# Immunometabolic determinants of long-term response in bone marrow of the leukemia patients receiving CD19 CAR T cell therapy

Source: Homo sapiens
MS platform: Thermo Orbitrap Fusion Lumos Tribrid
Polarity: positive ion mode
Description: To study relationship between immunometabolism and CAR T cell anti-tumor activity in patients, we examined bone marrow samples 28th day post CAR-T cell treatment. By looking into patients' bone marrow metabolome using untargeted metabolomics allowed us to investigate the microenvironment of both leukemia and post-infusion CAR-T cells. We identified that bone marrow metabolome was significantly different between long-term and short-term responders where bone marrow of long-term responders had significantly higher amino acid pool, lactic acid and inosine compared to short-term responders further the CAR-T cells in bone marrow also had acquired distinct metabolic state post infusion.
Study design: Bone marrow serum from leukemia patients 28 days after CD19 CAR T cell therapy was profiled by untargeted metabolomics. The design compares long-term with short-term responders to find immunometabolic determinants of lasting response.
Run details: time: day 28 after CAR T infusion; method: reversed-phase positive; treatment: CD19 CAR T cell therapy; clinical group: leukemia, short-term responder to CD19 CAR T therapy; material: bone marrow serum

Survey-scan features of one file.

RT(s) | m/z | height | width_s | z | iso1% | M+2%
692 | 405.3729 | 7.5e5 | 7 | - | - | -
692 | 453.2464 | 6.3e5 | 14 | - | - | -
693 | 261.1310 | 7.8e5 | 5 | - | - | -
694 | 674.4824 | 1.1e6 | 4 | - | - | -
694 | 610.1842 | 1.2e6 | 7 | 1 | 56 | -
695 | 283.1077 | 2.2e6 | 3 | - | - | -
695 | 1169.5316 | 1.8e6 | 3 | 1 | 54 | -
695 | 607.2530 | 1.4e6 | 3 | - | - | -
695 | 642.1894 | 1.3e6 | 5 | - | - | -
695 | 284.1157 | 1.3e6 | 3 | - | - | -
695 | 641.1906 | 9.8e5 | 3 | - | - | -
695 | 285.1234 | 9.5e5 | 3 | - | - | -
695 | 715.7043 | 9.4e5 | 4 | - | - | -
695 | 782.9482 | 8.4e5 | 7 | - | - | -
695 | 719.0016 | 7.2e5 | 5 | - | - | -
695 | 683.2162 | 6.6e5 | 3 | - | - | -
695 | 583.2552 | 5.3e6 | 3 | - | - | -
695 | 581.2398 | 4.1e6 | 3 | 1 | 40 | -
695 | 1168.5226 | 9.9e5 | 2 | - | - | -
696 | 178.2901 | 2.2e6 | 4 | - | - | -
696 | 595.4935 | 1.4e6 | 16 | 1 | 51 | -
696 | 603.2216 | 1.3e6 | 3 | - | - | -
696 | 680.4790 | 6.8e5 | 3 | - | - | -
697 | 563.4284 | 4.7e6 | 2 | 1 | 37 | -
697 | 618.4786 | 1.9e6 | 3 | - | - | -
697 | 578.4862 | 1.1e6 | 3 | - | - | -
697 | 788.5518 | 1.1e6 | 3 | 1 | 76 | -
697 | 587.4287 | 1.1e6 | 2 | - | - | -
697 | 685.4360 | 9.6e5 | 5 | - | - | -
697 | 338.1573 | 6.9e5 | 11 | - | - | -
698 | 591.4600 | 1.3e6 | 7 | 1 | 37 | -
698 | 249.1479 | 4.3e6 | 6 | - | - | -
698 | 249.6472 | 3.0e6 | 6 | - | - | -
698 | 178.2870 | 2.5e6 | 3 | - | - | -
698 | 250.1453 | 1.8e6 | 7 | - | - | -
698 | 190.9988 | 1.3e6 | 6 | - | - | -
698 | 599.4018 | 9.7e5 | 4 | 2 | 50 | -
698 | 616.4629 | 7.9e5 | 7 | - | - | -
698 | 508.2803 | 7.7e5 | 3 | - | - | -
699 | 341.3051 | 5.4e6 | 3 | 1 | 23 | -
